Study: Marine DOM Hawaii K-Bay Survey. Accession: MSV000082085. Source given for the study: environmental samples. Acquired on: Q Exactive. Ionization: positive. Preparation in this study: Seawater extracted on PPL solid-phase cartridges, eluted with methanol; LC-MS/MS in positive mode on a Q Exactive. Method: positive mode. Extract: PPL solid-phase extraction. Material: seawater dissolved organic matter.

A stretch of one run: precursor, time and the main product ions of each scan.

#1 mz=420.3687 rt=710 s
213.1848 100
90.9767 19
214.1883 18
321.1435 16
80.9480 15
146.9817 15
216.9227 12
420.3646 12
158.9641 10
173.1536 8
226.9514 7
115.1118 7
155.1426 6
221.0545 6
95.0856 6
81.0699 4
85.1012 3
203.0445 3

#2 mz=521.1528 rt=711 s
385.1784 100
386.1816 29
453.1666 7
90.9767 4
87.0440 3
454.1683 2

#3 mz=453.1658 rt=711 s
413.2660 100
385.1784 95
386.1817 27
301.1400 14
189.0164 5
371.1629 4
171.0056 3
90.9767 2
80.9481 2

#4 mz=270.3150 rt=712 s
270.3152 100
135.0029 12
124.0866 1
85.1010 1
225.1096 1
148.0872 1
189.1139 1

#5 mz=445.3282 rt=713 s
213.1462 100
445.3281 63
214.1495 13

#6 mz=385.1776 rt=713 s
385.1786 100
107.9667 3
90.9767 1

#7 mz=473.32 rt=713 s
361.1928 100
305.1290 49
417.2569 32
362.1950 30
391.3368 29
249.0677 28
377.3231 19
135.0029 17
418.2602 16
409.2917 15
184.8885 15
252.8760 6
306.1342 6
395.2100 5
441.3175 5
417.3024 5
283.1659 4
141.8786 4

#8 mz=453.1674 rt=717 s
385.1787 100
386.1816 28
371.1634 11
413.2097 5
90.9767 5
413.2693 4
372.1651 4
80.9480 2

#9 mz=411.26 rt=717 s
375.2870 100
371.1628 65
376.2905 36
183.0993 9
107.9672 7
411.2616 6
185.1149 5
90.9767 3
343.1324 3

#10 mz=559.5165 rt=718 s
559.5171 100
439.3375 2
385.1773 1
198.9932 1
95.0853 1
142.9385 1
357.1461 1
109.1011 1
83.0858 1
479.3342 1
275.0266 1

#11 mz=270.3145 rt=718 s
270.3151 100
135.0027 10
135.1164 2
124.0868 2
225.1097 1
85.1013 1
229.1077 1
91.9255 1

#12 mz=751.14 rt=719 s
751.1403 100
87.0441 20
226.9519 12
158.9645 5
91.0576 4
357.0690 3
301.0590 3
359.0661 3
90.9769 3
152.0712 3
358.0685 3
225.0622 2
257.1382 2
308.0334 2
80.9574 2
98.1044 2

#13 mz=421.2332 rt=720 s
421.2330 100
146.9818 36
321.1438 29
90.9767 24
80.9480 15
216.9230 13
158.9643 12
221.0552 11
226.9506 8
195.1225 6
203.0446 6
322.1475 5
89.0598 4
95.0858 2
341.2657 2
82.9453 1
107.9670 1
109.1016 1

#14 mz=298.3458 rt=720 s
298.3461 100
162.9979 19
184.8891 5
90.9767 5
258.1144 3
87.9772 2
230.9856 2
104.0085 1
190.0200 1
95.0342 1
135.0022 1

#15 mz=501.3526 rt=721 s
501.3475 100
255.1569 98
129.9878 29
162.9984 28
90.9768 27
256.1603 16
158.9646 15
226.9516 15
298.9721 12
228.9558 10
230.9849 7
91.9262 5
265.9624 5
181.1219 5
95.0852 4
109.1013 4
81.0701 4
485.1384 4

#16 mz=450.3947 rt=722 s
186.1490 100
154.1228 59
135.1169 16
187.1524 11
109.1012 8
155.1261 7
89.0598 7
95.0855 4
215.0428 4
137.0962 4
119.0853 3
107.0857 3
121.1012 3
191.1793 3
93.0701 2

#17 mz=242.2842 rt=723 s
242.2844 100
107.9668 29
85.1014 11
90.9767 9
106.9507 4
175.0347 2
201.1125 1
86.1050 1
175.9547 1

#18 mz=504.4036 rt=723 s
504.4022 100
271.1878 28
272.1913 24
90.9768 7
273.1939 5
107.9671 3
226.9520 3
216.9238 3
147.0146 3
233.0266 2
158.9649 2
463.1913 2
472.3777 2
123.1167 2
464.1988 2
80.9483 1
104.0083 1
83.0501 1

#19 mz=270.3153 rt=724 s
270.3154 100
135.0029 18
124.0865 2
85.1012 1
148.0869 1
90.9764 1
225.1105 1
91.9281 1

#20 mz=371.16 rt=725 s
371.1635 100
91.0576 38
264.1740 31
285.0097 11
90.9766 11
314.1897 10
208.1132 8
252.1729 6
109.1008 6
344.2392 6
299.0624 6
354.3157 6
283.2633 6
262.1583 6
286.0073 5
82.9449 5
107.9666 5
300.9339 5

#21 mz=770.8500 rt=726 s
226.9516 100
158.9641 50
90.9767 37
362.9261 19
430.9154 11
227.9556 5
294.9388 5

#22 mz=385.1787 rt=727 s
385.1789 100
107.9668 9
147.0140 3
81.0702 2
90.9765 2
91.9237 2
80.0532 2
105.9488 1

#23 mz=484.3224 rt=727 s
484.3233 100
96.0443 5
123.1166 2
95.0854 2
89.0594 2
109.1010 2
349.1752 2
81.0702 2
197.0959 2
159.0082 1
171.1376 1
203.1274 1
83.0859 1
225.0570 1
214.0415 1

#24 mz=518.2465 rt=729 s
376.3188 100
390.3345 63
377.3221 35
391.3376 24
368.3524 9
336.3261 7
369.3565 3
83.0857 3
337.3297 2

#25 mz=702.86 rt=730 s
226.9516 100
158.9642 49
90.9766 35
362.9268 17
294.9380 5
430.9141 5
227.9550 4
87.0442 3

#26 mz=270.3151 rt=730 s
270.3152 100
135.0028 19
90.9766 1
148.0871 1
91.9262 1
225.1098 1
124.0872 1

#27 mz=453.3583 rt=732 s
453.3573 100
385.1785 20
371.1625 13
386.1801 9
247.2054 7
163.1121 7
80.9481 5
90.9766 5
413.2725 5
219.1749 4
413.2111 3
372.1660 3
158.9649 1
181.9506 1
385.2244 1
81.0702 1
95.0434 1
317.9292 1

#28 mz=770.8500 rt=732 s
226.9516 100
158.9642 51
90.9767 39
362.9265 24
430.9135 11
227.9558 4
294.9389 4

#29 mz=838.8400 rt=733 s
226.9516 100
158.9641 52
90.9767 30
362.9268 28
430.9142 18
87.0441 7
294.9391 5
227.9553 4

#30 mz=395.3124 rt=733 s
395.3117 100
90.9767 10
158.9642 5
107.9666 3
91.9257 1
123.9411 1
300.2751 1
126.9376 1
175.9538 1
285.9590 1
355.8979 1
234.1324 1
89.0599 1
153.9542 1

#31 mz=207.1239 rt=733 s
165.1136 100
166.0976 35
207.1246 33
148.0870 33
124.0870 31
83.0606 16
166.1184 9
150.0664 8
190.0971 8
167.0804 8
149.0710 7
84.0445 7
125.0708 6
107.0602 3
149.0601 2
149.1072 2

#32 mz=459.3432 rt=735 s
213.1462 100
459.3427 57
214.1496 13
119.0859 9
90.9766 6
129.9873 4

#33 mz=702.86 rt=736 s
226.9516 100
158.9641 48
90.9767 36
362.9267 18
430.9134 5
294.9377 5
227.9549 5
87.0441 3

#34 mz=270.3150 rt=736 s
270.3151 100
135.0028 20
124.0867 1
225.1103 1
189.1126 1
90.9764 1
85.1016 1
148.0862 1
254.1407 1

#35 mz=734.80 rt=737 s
226.9517 100
158.9641 53
90.9767 42
362.9266 15
294.9381 7

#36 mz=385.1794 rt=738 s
385.1767 100
107.9669 55
147.0140 18
90.9765 18
149.1321 16
109.1010 13

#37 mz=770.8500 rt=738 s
226.9515 100
158.9642 50
90.9766 37
362.9264 22
430.9136 11
227.9551 4
294.9380 4
363.9288 2

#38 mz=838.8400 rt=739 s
226.9516 100
158.9641 46
90.9767 25
362.9264 24
430.9140 17
294.9376 6
87.0441 5
227.9550 5

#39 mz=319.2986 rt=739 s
319.2988 100
95.0856 75
81.0701 67
109.1012 49
123.1169 27
301.2882 22
184.8891 16
121.1013 14
135.1169 14
97.1014 14
83.0858 12
137.1325 11
93.0698 10
107.0856 10
302.2914 9
133.1010 7
149.1325 6
151.1480 6

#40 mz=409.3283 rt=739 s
409.3279 100
116.0527 7
172.1153 7
126.0912 4
98.0965 2
156.1379 2
90.9768 1
364.8902 1
378.3133 1
80.9481 1
114.0624 1

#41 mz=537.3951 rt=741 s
537.3947 100
282.2778 19
129.9875 15
265.9625 10
90.9767 7
281.2941 5
158.9640 5
283.2827 4
299.3055 4
226.9516 4
299.0623 3
300.0624 3
197.9748 3
301.0588 2
167.0557 2
91.0575 1
369.2074 1
300.3089 1

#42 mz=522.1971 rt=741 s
358.3082 100
360.3235 41
359.3118 34
361.3267 13
87.0441 8
90.9767 5
158.9637 3
270.3135 2

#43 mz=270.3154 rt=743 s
270.3152 100
135.0029 24
225.1103 3
124.0867 1
85.1011 1
148.0870 1
230.0898 1
213.1141 1
188.1186 1
143.1131 1

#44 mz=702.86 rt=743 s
226.9517 100
158.9642 54
90.9767 42
362.9265 20
294.9379 6
430.9130 4
227.9553 4
87.0443 3

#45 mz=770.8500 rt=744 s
226.9517 100
158.9642 51
90.9767 35
362.9265 25
430.9140 10
294.9380 4
227.9549 4

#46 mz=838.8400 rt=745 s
226.9517 100
158.9642 46
90.9766 31
362.9267 27
430.9142 21
294.9379 5
87.0441 5
227.9557 4

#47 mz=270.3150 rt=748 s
270.3152 100
135.0028 28
225.1105 1
148.0868 1
199.1718 1

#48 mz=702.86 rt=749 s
226.9518 100
158.9643 56
90.9767 41
362.9269 21
294.9381 6
430.9148 4
227.9548 4
87.0442 3

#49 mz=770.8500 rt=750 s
226.9517 100
158.9642 56
90.9767 40
362.9265 26
430.9140 12
294.9376 4
227.9548 4
363.9284 2
89.0597 2

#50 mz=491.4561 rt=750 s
154.1227 100
171.1494 69
155.1263 10
109.1013 10
172.1531 6
90.9768 4
491.4539 4
137.0959 3
119.0853 2
95.0856 2

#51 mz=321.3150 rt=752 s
321.3151 100
95.0856 43
97.1012 42
83.0857 41
81.0701 37
109.1013 28
303.3041 23
111.1169 20
135.1168 17
121.1012 17
123.1168 15
149.1327 11
304.3075 9
184.8890 9
107.0855 7
85.1013 7
93.0701 7
125.1326 5

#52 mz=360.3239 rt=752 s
360.3238 100
107.9670 2
184.8896 2
91.9267 1
302.1599 1
150.1614 1
91.0539 1

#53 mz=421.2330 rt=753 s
421.2330 100
146.9818 43
321.1436 37
90.9767 27
80.9482 18
158.9643 13
221.0551 13
216.9228 12
226.9514 11
203.0440 7
322.1483 6
89.0597 4
141.0890 4
195.1223 3
218.9199 2
82.9450 1
222.0587 1
148.9819 1

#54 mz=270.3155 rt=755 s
270.3152 100
135.0028 30
225.1099 3
90.9766 1
124.0871 1
148.0870 1
189.1149 1

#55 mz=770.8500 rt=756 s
226.9517 100
158.9642 43
90.9767 30
362.9268 21
430.9140 10
227.9546 4
294.9391 4

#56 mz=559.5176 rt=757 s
559.5186 100
90.9766 2
135.0022 2
218.9210 1
158.9644 1
324.1431 1
186.8887 1
357.1478 1
162.9977 1
474.7080 1
149.1852 1

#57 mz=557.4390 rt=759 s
557.4390 100
226.9517 18
90.9769 12
158.9643 10
216.9234 9
80.9482 9
218.9198 6
87.0442 2
82.9451 2
83.0592 1
101.0834 1

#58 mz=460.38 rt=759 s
460.3769 100
90.9769 23
119.0855 22
158.9643 7
120.9869 4
129.9873 4
109.0280 4
135.0816 3
265.9642 3
140.0703 3

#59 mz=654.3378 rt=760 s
654.3345 100
526.4216 47
527.4266 25
166.1229 7
519.2584 3
91.9273 3
226.9519 2
90.9769 2
162.9984 2
158.9639 2
265.9628 2
620.2893 2
385.4436 2
450.9522 2
196.0363 2
221.0651 2
101.0711 2
83.0856 2

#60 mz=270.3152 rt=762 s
270.3152 100
135.0028 36
90.9764 2
225.1106 2
124.0867 2
230.0903 1
148.0861 1
230.1408 1
106.9670 1
